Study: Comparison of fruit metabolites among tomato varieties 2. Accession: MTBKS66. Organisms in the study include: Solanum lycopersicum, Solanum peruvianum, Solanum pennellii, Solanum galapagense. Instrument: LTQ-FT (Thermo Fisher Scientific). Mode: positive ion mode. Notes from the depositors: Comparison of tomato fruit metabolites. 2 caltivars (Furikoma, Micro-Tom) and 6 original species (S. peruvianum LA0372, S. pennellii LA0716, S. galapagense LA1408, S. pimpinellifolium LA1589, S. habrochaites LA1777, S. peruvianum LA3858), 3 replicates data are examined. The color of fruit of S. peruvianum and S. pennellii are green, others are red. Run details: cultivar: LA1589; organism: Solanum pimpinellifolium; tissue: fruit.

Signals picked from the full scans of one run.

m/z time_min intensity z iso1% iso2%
256.264 53.03 1.6e4 - - -
608.273 53.03 3.8e3 - - -
297.290 53.06 2.7e4 - - -
770.572 53.06 5.7e3 - - -
1008.651 53.09 1.1e4 - - -
610.214 53.09 6.1e3 - - -
236.184 53.12 9.2e4 - - -
609.291 53.12 2.8e4 - - -
610.304 53.12 6.6e3 - - -
249.206 53.15 7.4e3 - - -
469.347 53.18 6.6e3 - - -
236.184 53.21 8.0e4 - - -
235.186 53.24 3.9e3 - - -
599.411 53.33 8.3e3 - - -
1495.764 53.39 1.1e4 - - -
308.001 53.42 2.7e4 - - -
553.596 53.42 1.2e4 - - -
799.536 53.46 1.3e4 - - -
539.621 53.46 8.3e3 - - -
815.510 53.49 8.6e3 - - -
794.581 53.52 5.3e4 - - -
266.233 53.52 1.1e4 - - -
808.599 53.52 6.2e3 - - -
381.036 53.55 2.1e4 - - -
610.296 53.55 9.5e3 - - -
610.262 53.55 8.0e3 - - -
744.554 53.55 5.8e3 - - -
609.242 53.55 5.8e3 - - -
795.585 53.61 2.9e4 - - -
615.500 53.61 2.0e4 - - -
1133.748 53.61 5.3e3 - - -
236.184 53.64 8.4e4 - - -
311.995 53.64 9.7e3 - - -
1118.688 53.64 6.3e3 - - -
1101.643 53.64 5.1e3 - - -
540.938 53.64 4.8e3 - - -
777.554 53.67 1.5e4 - - -
1254.536 53.67 9.5e3 - - -
266.233 53.70 1.2e4 - - -
1123.717 53.70 9.4e3 1 76 -
1125.645 53.70 8.4e3 - - -
377.042 53.73 7.4e4 - - -
794.562 53.73 7.6e3 - - -
408.254 53.73 7.1e3 - - -
271.188 53.76 1.1e4 - - -
377.033 53.76 4.9e3 - - -
282.279 53.79 3.2e4 - - -
1132.741 53.79 1.3e4 - - -
235.175 53.79 1.1e4 - - -
796.598 53.82 9.3e3 - - -
377.046 53.85 5.4e3 - - -
811.400 53.88 4.3e3 - - -
376.050 53.88 3.7e3 - - -
818.414 53.94 1.3e4 - - -
610.213 53.97 1.0e4 - - -
380.037 53.97 9.3e3 - - -
379.039 54.00 6.8e4 - - -
609.291 54.00 2.9e4 - - -
1123.716 54.00 9.7e3 - - -
758.554 54.00 5.8e3 - - -
1123.641 54.03 2.9e4 1 69 -
469.347 54.03 8.0e3 - - -
236.184 54.09 8.5e4 - - -
844.579 54.09 2.4e4 1 44 -
381.036 54.12 2.3e4 - - -
415.199 54.12 9.6e3 - - -
744.556 54.12 9.2e3 - - -
1116.672 54.12 9.0e3 - - -
469.355 54.15 3.7e4 - - -
311.995 54.15 8.1e3 - - -
810.882 54.18 8.3e3 - - -
1140.617 54.18 7.5e3 - - -
1118.686 54.21 6.3e3 - - -
964.624 54.24 1.3e4 - - -
376.023 54.28 4.7e3 - - -
266.233 54.34 1.2e4 - - -
1124.720 54.34 7.8e3 - - -
377.047 54.37 4.9e3 - - -
540.938 54.40 5.6e3 - - -
570.828 54.46 8.0e3 - - -
810.378 54.46 5.6e3 - - -
1139.658 54.49 7.5e4 - - -
282.279 54.55 1.2e4 - - -
236.178 54.55 9.1e3 - - -
415.198 54.55 8.2e3 - - -
1254.543 54.58 8.8e3 - - -
610.213 54.58 6.7e3 - - -
810.436 54.58 5.3e3 - - -
553.597 54.61 1.4e4 - - -
1142.661 54.61 8.7e3 - - -
1103.705 54.61 7.5e3 - - -
143.060 54.63 5.9e3 - - -
811.386 54.63 5.9e3 - - -
469.347 54.63 5.8e3 - - -
237.187 54.66 6.2e3 - - -
470.358 54.69 1.4e4 - - -
1140.617 54.69 8.6e3 - - -
964.628 54.81 9.3e3 - - -
377.042 54.88 7.2e4 - - -
955.602 54.88 8.3e3 - - -
